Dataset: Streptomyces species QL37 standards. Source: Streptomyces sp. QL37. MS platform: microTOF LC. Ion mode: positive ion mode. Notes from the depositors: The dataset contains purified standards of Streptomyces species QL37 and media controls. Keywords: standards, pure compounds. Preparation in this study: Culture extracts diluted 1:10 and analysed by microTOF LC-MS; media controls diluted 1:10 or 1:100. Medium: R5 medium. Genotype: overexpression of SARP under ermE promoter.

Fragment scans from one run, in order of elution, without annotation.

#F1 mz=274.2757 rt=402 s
#mz	RelativeIntensity
274.278	100.0
272.296	5.3
256.273	12.7
254.246	13.6
230.256	4.4

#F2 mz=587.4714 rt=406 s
#mz	RelativeIntensity
587.470	100.0
585.449	69.7
584.452	6.1
557.446	5.8
485.366	6.3
281.251	5.8
165.078	4.9

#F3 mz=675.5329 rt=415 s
#mz	RelativeIntensity
675.534	100.0
673.518	21.8
613.452	3.1
599.889	3.8
584.908	3.0
533.457	10.1
511.336	3.8
465.417	5.3
463.974	4.7
445.290	4.8
435.356	3.4
434.319	13.4
433.302	34.6
431.298	6.7

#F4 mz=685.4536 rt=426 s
#mz	RelativeIntensity
685.451	100.0
682.807	0.5
553.345	0.6
552.346	0.9
496.273	0.8
495.279	0.6

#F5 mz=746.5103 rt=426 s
#mz	RelativeIntensity
664.467	4.1
663.475	7.6
609.400	3.2
608.412	13.9
607.406	28.4
553.349	3.7
552.348	34.1
551.341	59.0
497.275	5.6
496.285	24.6
495.277	100.0
453.797	2.4
440.231	6.7
439.214	19.8
384.156	3.1
383.153	6.9
327.090	3.5
251.051	3.2

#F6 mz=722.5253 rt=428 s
#mz	RelativeIntensity
686.461	30.6
685.452	100.0
664.478	2.4
609.440	2.0
608.410	8.8
607.412	7.3
553.352	2.6
552.344	10.3
551.341	24.2
497.279	2.5
496.287	9.8
495.279	44.6
440.224	4.3
439.213	14.3
383.156	6.0
327.099	3.1

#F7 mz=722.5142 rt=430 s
#mz	RelativeIntensity
703.466	3.1
686.450	25.7
685.444	100.0
663.461	2.5
608.404	4.6
607.401	8.0
552.342	13.4
551.337	23.1
496.276	10.7
495.271	25.6
440.204	2.5
439.208	6.4
383.143	4.0

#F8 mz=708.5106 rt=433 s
#mz	RelativeIntensity
705.798	6.9
705.451	3.6
703.732	4.9
681.510	3.5
664.442	5.8
663.447	12.7
609.374	7.5
608.395	18.7
607.383	43.9
554.364	2.9
553.329	4.5
552.331	24.0
551.328	75.0
496.268	37.1
495.261	100.0
479.964	3.2
441.225	4.1
440.214	9.3
439.197	19.7
384.130	8.1
383.143	10.3
307.111	2.9

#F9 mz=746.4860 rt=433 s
#mz	RelativeIntensity
729.476	3.3
729.235	4.6
703.966	8.3
703.711	3.4
664.449	4.0
663.447	7.9
608.393	10.9
607.391	26.9
553.343	6.2
552.326	41.7
551.326	78.5
512.822	3.7
497.272	15.7
496.264	27.2
495.259	100.0
482.321	3.7
441.210	3.2
440.204	5.9
439.203	35.1
384.138	3.3
383.148	7.0
327.067	5.3

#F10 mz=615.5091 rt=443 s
#mz	RelativeIntensity
615.507	100.0
612.902	5.0
582.370	6.3
573.371	3.3
387.305	7.7
375.278	4.7
374.285	14.7
373.285	46.5
284.287	3.2
115.081	5.2

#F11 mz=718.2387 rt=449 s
#mz	RelativeIntensity
718.232	100.0
716.485	4.7
716.005	4.1
715.206	4.7
714.550	8.0
712.485	5.0
707.488	4.3
683.216	4.7
607.398	6.4
569.370	7.9
561.357	5.1
555.376	5.0
547.872	5.0
542.352	5.2
541.358	5.4
505.346	4.7
482.319	3.5
450.956	3.9

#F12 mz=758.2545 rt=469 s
#mz	RelativeIntensity
758.255	100.0
756.703	2.0
756.498	11.5
755.511	3.7
754.494	1.9
750.806	2.0
750.614	1.8
747.231	3.3
747.042	2.0
745.837	1.8
732.081	2.0
722.229	2.0
693.947	1.8
678.428	1.8
651.409	2.0
630.302	1.8
598.395	1.9
497.829	2.0
433.281	1.9
431.263	2.2
375.272	2.0
216.159	2.4
